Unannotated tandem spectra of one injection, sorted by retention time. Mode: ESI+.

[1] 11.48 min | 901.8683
pk 602.5216 100,
pk 601.5168 51,
pk 604.5364 50,
pk 603.5331 25,
pk 884.7766 18,
pk 59.0628 7,
pk 184.0740 3,
pk 866.7617 3,
pk 600.5065 2,
pk 898.9099 2,
pk 265.2518 2,
pk 619.6001 2,
pk 263.2363 1,
pk 339.2891 1

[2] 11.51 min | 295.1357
pk 195.0361 100,
pk 237.0835 99,
pk 116.9680 61,
pk 134.9780 8,
pk 196.0388 4,
pk 295.1352 4,
pk 152.9883 3,
pk 88.9363 2,
pk 59.0623 1,
pk 114.9528 1,
pk 117.9699 1

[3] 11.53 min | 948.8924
pk 948.8873 100,
pk 649.6116 23,
pk 675.6232 17,
pk 577.5175 16,
pk 647.5991 10,
pk 605.5458 6,
pk 651.6155 5,
pk 866.6853 4,
pk 648.6321 4,
pk 866.8087 3,
pk 603.5424 3,
pk 563.5018 3,
pk 619.5668 3,
pk 661.6181 2,
pk 677.6382 2,
pk 646.6256 2,
pk 549.4818 2,
pk 866.6503 2,
pk 578.5449 2,
pk 866.8361 2,
pk 663.6226 2,
pk 677.6627 2,
pk 619.5892 1,
pk 931.7103 1,
pk 677.6152 1,
pk 535.4686 1,
pk 703.6686 1,
pk 591.5423 1

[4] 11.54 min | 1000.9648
pk 701.6429 100,
pk 601.5178 80,
pk 703.6570 66,
pk 982.9855 35,
pk 603.5297 12,
pk 983.8860 7,
pk 195.0345 6,
pk 687.6313 6,
pk 983.9177 5,
pk 673.6199 5,
pk 100.1127 5,
pk 614.6307 5,
pk 629.5516 4,
pk 675.6187 4,
pk 264.2668 4,
pk 615.5378 3,
pk 617.5519 3,
pk 727.6750 3,
pk 263.2372 2

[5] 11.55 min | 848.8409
pk 848.8348 100,
pk 549.5596 64,
pk 575.5746 60,
pk 577.5912 48,
pk 533.5276 14,
pk 551.5029 9,
pk 589.5906 8,
pk 519.5126 7,
pk 561.5595 6,
pk 577.5187 5,
pk 831.8143 4,
pk 549.4835 4,
pk 521.5295 4,
pk 603.5325 3,
pk 563.5763 3,
pk 591.6064 3,
pk 547.5467 3,
pk 505.4976 3,
pk 603.6065 2,
pk 257.2481 1,
pk 535.5430 1,
pk 265.2533 1,
pk 663.6213 1,
pk 507.5150 1,
pk 239.2382 1,
pk 831.7415 1,
pk 299.2952 1,
pk 846.1240 1

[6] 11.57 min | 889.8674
pk 889.8621 100,
pk 59.0629 11,
pk 590.5215 5,
pk 589.5181 3,
pk 604.5347 2,
pk 590.5860 2,
pk 602.5220 2,
pk 592.5405 1,
pk 601.5139 1,
pk 603.5318 1,
pk 591.5997 1,
pk 575.5070 1,
pk 589.5753 1,
pk 704.6666 1,
pk 577.5135 1,
pk 575.5680 1,
pk 704.6417 1,
pk 588.5796 1,
pk 592.5801 1,
pk 872.8160 1

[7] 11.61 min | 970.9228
pk 673.6466 100,
pk 671.6309 75,
pk 953.8864 32,
pk 601.5154 16,
pk 88.0767 5,
pk 845.5396 3,
pk 629.5593 3,
pk 391.3973 3,
pk 645.6064 2,
pk 875.6196 2,
pk 643.6007 2,
pk 905.6591 2,
pk 647.6464 2,
pk 645.6318 2

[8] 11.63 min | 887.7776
pk 590.5919 100,
pk 184.0735 44,
pk 588.5575 35,
pk 588.5885 35,
pk 602.5237 32,
pk 589.5903 29,
pk 590.5222 28,
pk 870.8339 25,
pk 870.7847 24,
pk 59.0623 18,
pk 601.5162 16,
pk 587.5706 15,
pk 589.5248 14,
pk 589.5701 14,
pk 587.5063 13,
pk 550.6279 13,
pk 588.5076 12,
pk 788.6116 11,
pk 560.5339 10,
pk 587.5441 8,
pk 827.5802 7,
pk 185.0773 6,
pk 550.6038 6,
pk 827.4320 5,
pk 184.0942 5,
pk 616.6044 4

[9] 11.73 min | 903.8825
pk 604.5355 100,
pk 603.5311 51,
pk 602.5156 9,
pk 606.5485 7,
pk 886.7890 6,
pk 59.0629 5,
pk 605.5447 5,
pk 601.5119 4,
pk 265.2496 2,
pk 845.6842 1,
pk 623.4978 1,
pk 900.9672 1

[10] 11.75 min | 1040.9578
pk 1040.9540 100,
pk 743.6892 16,
pk 195.0360 13,
pk 741.6705 13,
pk 601.5156 10,
pk 769.6971 3,
pk 846.6836 3,
pk 573.4849 3,
pk 1023.9115 3,
pk 599.5008 3,
pk 1023.9490 3,
pk 981.7383 2,
pk 196.0374 2,
pk 836.6743 1,
pk 745.7113 1,
pk 894.6824 1,
pk 867.7959 1,
pk 715.6678 1,
pk 878.7277 1,
pk 909.8017 1,
pk 263.2357 1,
pk 545.4593 1,
pk 655.5406 1,
pk 739.6383 1,
pk 116.9670 1,
pk 982.8818 1,
pk 980.7238 1,
pk 663.6225 1

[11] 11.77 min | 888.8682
pk 888.8711 100,
pk 589.5903 80,
pk 617.6219 39,
pk 561.5593 10,
pk 591.6068 10,
pk 533.5269 8,
pk 871.8459 5,
pk 587.5740 3,
pk 603.6050 3,
pk 589.5181 2,
pk 559.5444 2,
pk 547.5430 2,
pk 615.6074 2,
pk 603.5346 1,
pk 703.6580 1,
pk 265.2523 1,
pk 591.5336 1,
pk 601.5182 1,
pk 545.5289 1,
pk 886.0125 1

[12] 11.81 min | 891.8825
pk 891.8766 100,
pk 59.0627 15,
pk 592.5425 14,
pk 591.5980 8,
pk 604.5353 6,
pk 592.6007 6,
pk 591.5277 4,
pk 603.5263 4,
pk 590.5961 4,
pk 618.6109 3,
pk 620.6383 3,
pk 593.6111 2,
pk 606.5540 2,
pk 562.5642 2,
pk 619.6325 2,
pk 804.5579 2,
pk 809.6566 2,
pk 618.5410 2,
pk 578.5182 2,
pk 563.5596 2,
pk 591.5502 2,
pk 591.4980 1,
pk 874.8815 1,
pk 594.6146 1,
pk 590.5739 1,
pk 577.4990 1,
pk 535.5255 1,
pk 889.0304 1

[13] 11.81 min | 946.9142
pk 619.5999 100,
pk 946.9109 66,
pk 647.6317 33,
pk 659.5950 13,
pk 929.8872 12,
pk 673.6467 9,
pk 591.5691 5,
pk 603.5355 2,
pk 645.6115 2,
pk 577.5206 2,
pk 649.6423 1,
pk 687.6246 1,
pk 605.5500 1

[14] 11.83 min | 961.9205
pk 961.9216 100,
pk 879.7385 31,
pk 59.0628 5,
pk 604.5377 3,
pk 100.1130 2,
pk 944.7895 2,
pk 754.5386 2,
pk 903.7225 2,
pk 903.7542 2,
pk 837.6915 1,
pk 603.5402 1,
pk 689.6378 1,
pk 886.8224 1,
pk 926.8077 1,
pk 662.6154 1,
pk 958.7574 1,
pk 874.6789 1,
pk 855.7440 1,
pk 837.6579 1,
pk 951.8583 1,
pk 951.8146 1,
pk 874.7302 1,
pk 873.6829 1,
pk 688.6340 1,
pk 857.6164 1,
pk 857.6722 1,
pk 101.1151 1

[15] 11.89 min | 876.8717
pk 577.5172 100,
pk 605.6210 70,
pk 603.5326 67,
pk 577.5851 27,
pk 533.5276 20,
pk 547.5426 14,
pk 603.6027 14,
pk 561.5599 10,
pk 589.5886 9,
pk 591.6044 9,
pk 579.5273 7,
pk 575.5019 7,
pk 576.5055 6,
pk 549.5595 5,
pk 691.6487 4,
pk 575.5729 4,
pk 859.7736 4,
pk 602.5205 4,
pk 578.5206 4,
pk 617.6228 3,
pk 859.8434 3,
pk 874.0062 3,
pk 519.5123 2,
pk 605.5453 2,
pk 535.5436 2,
pk 265.2524 2,
pk 619.6366 2,
pk 604.5353 1

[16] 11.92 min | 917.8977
pk 917.8906 100,
pk 59.0627 21,
pk 618.6235 3,
pk 835.6625 2,
pk 618.5467 2,
pk 617.6119 2,
pk 859.7028 2,
pk 603.5289 2,
pk 914.8848 1,
pk 604.5350 1,
pk 617.5418 1,
pk 590.5916 1,
pk 576.5810 1,
pk 562.5656 1,
pk 632.6373 1,
pk 914.9513 1,
pk 830.5673 1

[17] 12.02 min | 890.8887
pk 890.8871 100,
pk 591.6055 48,
pk 619.6368 36,
pk 561.5595 22,
pk 617.6216 17,
pk 547.5444 11,
pk 533.5278 7,
pk 603.6042 7,
pk 605.6223 7,
pk 589.5906 6,
pk 575.5745 6,
pk 535.5450 5,
pk 563.5748 5,
pk 873.8633 3,
pk 631.6354 2,
pk 549.5587 2,
pk 591.5345 2,
pk 577.5903 2,
pk 603.5302 1,
pk 519.5115 1,
pk 313.3098 1,
pk 633.6530 1,
pk 645.6488 1

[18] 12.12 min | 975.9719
pk 648.6334 100,
pk 647.6307 46,
pk 620.6026 28,
pk 958.9207 15,
pk 619.5990 15,
pk 592.5727 10,
pk 660.5977 9,
pk 688.6286 6,
pk 676.6659 6,
pk 591.5707 5,
pk 659.5945 4,
pk 674.6525 3,
pk 716.6586 3,
pk 687.6292 3,
pk 675.6588 2,
pk 673.6426 2

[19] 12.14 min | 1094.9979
pk 1094.9979 100,
pk 797.7338 23,
pk 599.5003 14,
pk 1077.9734 10,
pk 795.7203 3,
pk 799.7491 2,
pk 900.7407 2,
pk 1059.9635 1,
pk 1029.8398 1,
pk 195.0349 1,
pk 601.5147 1,
pk 571.4688 1

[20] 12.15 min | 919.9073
pk 919.9109 100,
pk 59.0630 15,
pk 832.5780 4,
pk 837.6865 3,
pk 832.6079 3,
pk 620.6351 3,
pk 837.6567 3,
pk 620.5712 2,
pk 856.5206 2,
pk 619.5556 2,
pk 860.6300 2,
pk 646.6664 2,
pk 916.9709 2,
pk 831.5862 2,
pk 592.6184 2,
pk 754.5411 1,
pk 575.5795 1,
pk 726.1000 1,
pk 618.5509 1,
pk 603.5181 1,
pk 648.6535 1,
pk 620.5998 1,
pk 647.6501 1,
pk 647.6785 1,
pk 619.6567 1,
pk 369.3474 1,
pk 902.8793 1,
pk 563.5668 1

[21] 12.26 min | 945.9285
pk 945.9261 100,
pk 59.0627 10,
pk 88.0765 1,
pk 887.7292 1,
pk 942.9026 1

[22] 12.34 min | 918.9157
pk 918.9191 100,
pk 619.6375 33,
pk 575.5723 27,
pk 589.5925 18,
pk 561.5615 14,
pk 645.6533 9,
pk 647.6694 7,
pk 631.6395 6,
pk 563.5767 6,
pk 591.6058 4,
pk 831.5798 4,
pk 901.8914 4,
pk 603.6053 4,
pk 59.0627 4,
pk 633.6514 3,
pk 547.5449 3,
pk 617.6251 3,
pk 605.6212 2,
pk 577.5921 2,
pk 549.5583 2,
pk 659.6690 1,
pk 535.5469 1,
pk 533.5354 1,
pk 915.9619 1,
pk 836.6728 1,
pk 327.3256 1,
pk 341.3393 1

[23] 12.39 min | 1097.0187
pk 1097.0162 100,
pk 797.7338 21,
pk 799.7511 18,
pk 601.5164 18,
pk 1079.9911 5,
pk 825.7673 2,
pk 573.4858 2,
pk 1093.4950 1,
pk 1061.9796 1

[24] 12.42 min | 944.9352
pk 944.9295 100,
pk 645.6522 34,
pk 589.5884 18,
pk 673.6837 15,
pk 617.6191 10,
pk 59.0628 8,
pk 601.5865 7,
pk 561.5599 7,
pk 587.5731 6,
pk 927.9087 6,
pk 575.5750 6,
pk 603.6031 5,
pk 615.6090 4,
pk 533.5264 4,
pk 659.6616 3,
pk 631.6370 3,
pk 573.5620 3,
pk 547.5427 2,
pk 886.7175 2,
pk 559.5399 2,
pk 671.6693 2,
pk 629.6193 1,
pk 88.0766 1,
pk 845.6929 1,
pk 647.6599 1,
pk 657.6457 1,
pk 643.6394 1,
pk 941.8162 1

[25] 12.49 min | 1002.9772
pk 1002.9694 100,
pk 675.6616 78,
pk 619.5972 70,
pk 647.6292 29,
pk 985.9484 15,
pk 715.6555 14,
pk 673.6456 9,
pk 687.6256 6,
pk 591.5701 2,
pk 659.5903 2,
pk 701.6797 2,
pk 661.6099 2,
pk 645.6088 1,
pk 703.6937 1

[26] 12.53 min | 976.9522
pk 976.9594 100,
pk 649.6484 70,
pk 619.6009 65,
pk 647.6321 52,
pk 959.9340 15,
pk 689.6437 15,
pk 591.5675 14,
pk 894.6890 11,
pk 661.6111 10,
pk 675.6636 4,
pk 677.6785 3,
pk 717.6708 3,
pk 703.6919 2,
pk 621.6171 2,
pk 782.5640 2,
pk 835.6102 2,
pk 711.6289 1,
pk 593.5870 1,
pk 940.6026 1,
pk 633.5820 1

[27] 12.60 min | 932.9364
pk 932.9308 100,
pk 589.5886 25,
pk 633.6527 19,
pk 575.5746 18,
pk 603.6074 10,
pk 561.5568 9,
pk 661.6846 5,
pk 915.9042 4,
pk 645.6530 3,
pk 617.6196 3,
pk 547.5414 3,
pk 577.5912 3,
pk 605.6230 3,
pk 659.6675 3,
pk 647.6661 2,
pk 874.7139 2,
pk 619.6375 2,
pk 591.6063 1,
pk 633.5707 1,
pk 563.5716 1,
pk 549.5594 1,
pk 533.5266 1,
pk 605.5451 1,
pk 632.5601 1,
pk 631.6339 1,
pk 673.6746 1,
pk 929.9651 1,
pk 535.5394 1

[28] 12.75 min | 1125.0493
pk 1125.0492 100,
pk 825.7675 21,
pk 827.7816 17,
pk 601.5178 16,
pk 1108.0239 5,
pk 603.5319 1,
pk 1121.4320 1,
pk 1090.0063 1

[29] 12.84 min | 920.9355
pk 920.9340 100,
pk 563.5745 37,
pk 577.5903 29,
pk 647.6686 17,
pk 591.6060 16,
pk 549.5596 15,
pk 633.6520 10,
pk 535.5436 10,
pk 835.6640 4,
pk 619.6382 4,
pk 605.6204 3,
pk 661.6837 3,
pk 833.5923 1,
pk 521.5328 1,
pk 903.9111 1,
pk 838.6729 1,
pk 59.0628 1,
pk 327.3235 1,
pk 313.3077 1,
pk 776.5968 1,
pk 861.6263 1,
pk 838.6365 1,
pk 341.3389 1,
pk 652.5956 1

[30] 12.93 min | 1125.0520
pk 1125.0471 100,
pk 825.7667 19,
pk 827.7816 16,
pk 601.5164 15,
pk 1108.0233 4,
pk 853.7986 1,
pk 573.4846 1

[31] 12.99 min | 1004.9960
pk 1004.9945 100,
pk 677.6788 50,
pk 619.6006 49,
pk 647.6324 38,
pk 689.6412 11,
pk 717.6755 10,
pk 675.6605 10,
pk 987.9731 10,
pk 810.5952 5,
pk 591.5648 2,
pk 661.6056 2,
pk 941.5881 2,
pk 926.8424 2,
pk 810.6454 2,
pk 922.7200 2,
pk 941.6110 1,
pk 837.6758 1,
pk 942.8885 1,
pk 649.6444 1,
pk 986.7769 1,
pk 675.4991 1,
pk 705.7280 1,
pk 630.0324 1,
pk 621.6072 1,
pk 880.6630 1,
pk 535.3254 1,
pk 88.0768 1,
pk 745.7028 1

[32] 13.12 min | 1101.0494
pk 1101.0472 100,
pk 827.7811 23,
pk 801.7649 21,
pk 577.5174 20,
pk 906.7600 3,
pk 799.7519 2,
pk 605.5454 2,
pk 1084.0166 1,
pk 489.5039 1

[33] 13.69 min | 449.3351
pk 59.0627 100,
pk 449.3358 97,
pk 195.0374 36,
pk 197.0400 12,
pk 361.0312 12,
pk 388.9505 9,
pk 328.9944 8,
pk 386.3534 7,
pk 196.0407 7,
pk 255.0900 7,
pk 388.9878 7,
pk 239.0075 6,
pk 328.9623 6,
pk 318.9944 6,
pk 116.9685 6,
pk 368.3364 6,
pk 232.9869 6,
pk 254.9983 5,
pk 405.0236 5,
pk 272.9761 5,
pk 345.0049 5,
pk 253.0798 4,
pk 391.0715 4,
pk 389.0195 4,
pk 329.0507 4,
pk 414.3561 4,
pk 306.9521 3,
pk 300.9790 3

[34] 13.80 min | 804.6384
pk 689.6425 100,
pk 804.6459 34,
pk 787.6165 2,
pk 619.5756 1,
pk 745.4865 1

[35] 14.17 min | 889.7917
pk 889.7960 100,
pk 704.6628 12,
pk 59.0625 6,
pk 590.5222 3,
pk 853.5649 3,
pk 589.5229 2,
pk 604.5375 2,
pk 602.5186 2,
pk 592.5406 2,
pk 802.5488 2,
pk 605.5471 1,
pk 690.6422 1,
pk 603.5304 1,
pk 742.4691 1,
pk 782.5522 1,
pk 601.5295 1,
pk 184.0721 1,
pk 591.5263 1,
pk 872.7417 1

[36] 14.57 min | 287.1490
pk 116.9677 100,
pk 270.2794 62,
pk 113.0597 59,
pk 270.2144 52,
pk 227.0403 39,
pk 270.2461 37,
pk 59.0630 33,
pk 194.9991 30,
pk 193.0012 29,
pk 252.2024 29,
pk 146.9104 28,
pk 104.9923 27,
pk 106.9651 25,
pk 139.0038 25,
pk 166.9612 20,
pk 166.9887 17,
pk 128.9522 16,
pk 152.9514 14,
pk 182.9705 14,
pk 150.9565 13,
pk 226.9714 12,
pk 150.1327 11,
pk 200.2010 11,
pk 270.1750 11,
pk 252.9707 10,
pk 110.9075 9,
pk 269.9432 8,
pk 228.9150 8

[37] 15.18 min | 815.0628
pk 603.0274 100,
pk 621.0372 87,
pk 797.0569 71,
pk 427.0109 60,
pk 815.0681 50,
pk 184.0730 32,
pk 445.0201 6,
pk 411.0458 5,
pk 232.9913 4,
pk 324.9063 4,
pk 217.0163 4,
pk 185.0763 3,
pk 754.8698 2,
pk 796.7026 2,
pk 518.9346 1,
pk 692.8677 1

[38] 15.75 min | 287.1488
pk 116.9676 100,
pk 113.0600 60,
pk 252.2051 56,
pk 59.0628 48,
pk 227.0410 47,
pk 270.2142 43,
pk 270.2778 43,
pk 270.2489 34,
pk 139.0051 33,
pk 194.9989 31,
pk 146.9104 29,
pk 106.9633 27,
pk 193.0035 27,
pk 152.9507 24,
pk 167.0217 18,
pk 182.9672 18,
pk 269.1606 17,
pk 150.9557 17,
pk 204.9579 17,
pk 227.0145 16,
pk 227.0609 16,
pk 104.9919 15,
pk 252.2457 15,
pk 183.0157 14,
pk 141.9426 14,
pk 128.9522 14,
pk 166.9592 13,
pk 184.9910 13

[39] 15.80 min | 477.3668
pk 477.3672 100,
pk 59.0625 57,
pk 195.0357 54,
pk 417.0513 34,
pk 460.2815 21,
pk 314.9849 20,
pk 283.2182 18,
pk 345.0945 16,
pk 269.0341 14,
pk 356.9589 13,
pk 372.9778 13,
pk 217.0175 12,
pk 241.1038 12,
pk 223.0266 12,
pk 416.9818 11,
pk 259.0632 10,
pk 372.9348 9,
pk 313.0262 8,
pk 237.0798 8,
pk 356.9202 7,
pk 116.9655 7,
pk 283.1352 5,
pk 417.1599 5,
pk 263.0230 5,
pk 298.8892 4,
pk 283.1874 4,
pk 269.0204 4,
pk 105.0287 4

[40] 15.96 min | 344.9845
pk 262.9804 100,
pk 344.9838 96,
pk 328.0807 59,
pk 181.0145 37,
pk 104.9926 26,
pk 180.9781 15,
pk 240.9778 13,
pk 199.0238 9,
pk 59.0631 8,
pk 224.9987 7,
pk 196.9638 5,
pk 241.0716 5,
pk 285.0742 5,
pk 285.0631 4,
pk 153.0684 4,
pk 240.9313 4,
pk 165.0035 3,
pk 241.0466 3,
pk 326.8391 3,
pk 327.0876 3,
pk 241.0867 2,
pk 284.9502 2,
pk 220.9691 2,
pk 263.0159 2,
pk 225.9382 2,
pk 204.9740 2,
pk 205.0185 2,
pk 80.9536 2

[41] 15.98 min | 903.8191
pk 903.8148 100,
pk 604.5361 48,
pk 603.5336 26,
pk 718.6786 3,
pk 602.5157 3,
pk 602.5320 2,
pk 606.5534 2,
pk 886.7942 2,
pk 601.5143 2,
pk 845.6920 2,
pk 606.5339 1,
pk 623.5035 1,
pk 683.7222 1,
pk 605.5378 1,
pk 621.4768 1,
pk 630.5752 1,
pk 605.5623 1,
pk 265.2499 1,
pk 859.5874 1,
pk 841.8662 1,
pk 761.5728 1,
pk 755.7767 1,
pk 886.7582 1

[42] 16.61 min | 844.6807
pk 844.6737 100,
pk 659.5950 12,
pk 184.0726 12

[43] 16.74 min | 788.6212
pk 788.6108 100,
pk 184.0731 17,
pk 603.5347 13

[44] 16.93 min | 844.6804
pk 844.6729 100,
pk 659.5946 12,
pk 184.0727 11

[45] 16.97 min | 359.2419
pk 359.2403 100,
pk 342.0975 21,
pk 239.0002 12,
pk 299.0127 8,
pk 217.0185 7,
pk 298.9515 4,
pk 341.3051 3,
pk 227.0612 2,
pk 240.9885 2,
pk 257.9680 2,
pk 256.9683 1,
pk 296.9583 1,
pk 136.9253 1,
pk 59.0634 1,
pk 271.0515 1,
pk 341.0920 1,
pk 238.9256 1,
pk 153.0632 1,
pk 128.9540 1,
pk 298.8924 1,
pk 178.9697 1,
pk 196.9494 1,
pk 105.0310 1,
pk 280.9186 1,
pk 267.2696 1,
pk 196.9754 1,
pk 299.1991 1

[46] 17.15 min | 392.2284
pk 149.0227 100,
pk 271.9396 51,
pk 150.0262 50,
pk 392.2288 41,
pk 113.0598 21,
pk 263.0182 17,
pk 167.0334 14,
pk 331.9555 10,
pk 286.8919 10,
pk 347.9977 8,
pk 280.1607 7,
pk 331.9950 6,
pk 168.0380 6,
pk 314.9226 5,
pk 195.0342 5,
pk 296.9151 4,
pk 71.0867 4,
pk 279.1605 4,
pk 289.9490 4,
pk 98.9740 3,
pk 198.1586 3,
pk 220.9687 3,
pk 244.8842 3,
pk 196.0424 3,
pk 375.1994 3,
pk 113.1324 3,
pk 262.1491 3,
pk 271.9770 2

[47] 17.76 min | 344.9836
pk 262.9815 100,
pk 344.9842 80,
pk 104.9927 26,
pk 181.0142 18,
pk 328.0818 8,
pk 180.9781 6,
pk 199.0262 4,
pk 225.0066 3,
pk 241.0734 3,
pk 285.0630 2,
pk 59.0624 1

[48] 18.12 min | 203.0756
pk 82.9987 100,
pk 101.0083 100,
pk 143.0549 81,
pk 143.0184 41,
pk 167.0825 23,
pk 185.0923 16,
pk 111.0045 15,
pk 125.0702 13,
pk 155.0819 11,
pk 161.0675 11,
pk 203.0775 11,
pk 96.0685 8,
pk 119.0183 7,
pk 173.1044 5,
pk 139.0881 4,
pk 95.0615 4,
pk 161.0965 4,
pk 109.0759 4,
pk 142.0336 3,
pk 137.0703 3,
pk 186.1111 3,
pk 123.0534 3,
pk 125.0255 3,
pk 102.9697 3,
pk 185.0554 3,
pk 161.0269 2,
pk 170.1068 2,
pk 101.9500 2

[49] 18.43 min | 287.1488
pk 106.9652 100,
pk 252.2063 98,
pk 113.0604 90,
pk 184.1711 75,
pk 270.2369 70,
pk 166.9843 62,
pk 270.2155 54,
pk 256.9624 45,
pk 214.9538 41,
pk 227.0124 41,
pk 227.0468 39,
pk 116.9661 38,
pk 185.9929 37,
pk 167.0213 31,
pk 270.2767 30,
pk 175.0164 24,
pk 251.1991 24,
pk 183.0479 24,
pk 59.0628 23,
pk 139.0039 22,
pk 252.1599 21,
pk 226.9458 20,
pk 226.9829 20,
pk 216.1837 19,
pk 196.9441 18,
pk 194.9940 18,
pk 227.0756 18,
pk 216.9504 18

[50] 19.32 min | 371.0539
pk 371.0538 100,
pk 195.0368 62,
pk 59.0629 47,
pk 310.9990 38,
pk 116.9674 30,
pk 293.0056 21,
pk 232.9846 21,
pk 268.2624 21,
pk 310.8817 13,
pk 353.0337 13,
pk 268.9585 11,
pk 329.0103 10,
pk 354.2183 9,
pk 184.8605 9,
pk 129.0594 8,
pk 292.8796 8,
pk 310.9034 6,
pk 353.0567 5,
pk 95.9720 4,
pk 326.9355 4,
pk 310.8348 4,
pk 250.9910 4,
pk 232.8620 3,
pk 230.9127 3,
pk 354.2542 3,
pk 250.8678 3,
pk 329.0302 3,
pk 178.9976 3

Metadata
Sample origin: Mus musculus
Study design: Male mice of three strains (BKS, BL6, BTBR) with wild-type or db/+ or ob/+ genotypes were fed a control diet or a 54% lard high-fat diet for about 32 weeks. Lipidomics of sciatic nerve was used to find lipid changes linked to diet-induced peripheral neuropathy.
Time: 36 weeks of age
Genotype: db/+ heterozygote
Method: QTOF positive mode
Strain: BL6 (C57BL/6J)
Treatment: high-fat diet (54% kcal lard)
Material: sciatic nerve
Project: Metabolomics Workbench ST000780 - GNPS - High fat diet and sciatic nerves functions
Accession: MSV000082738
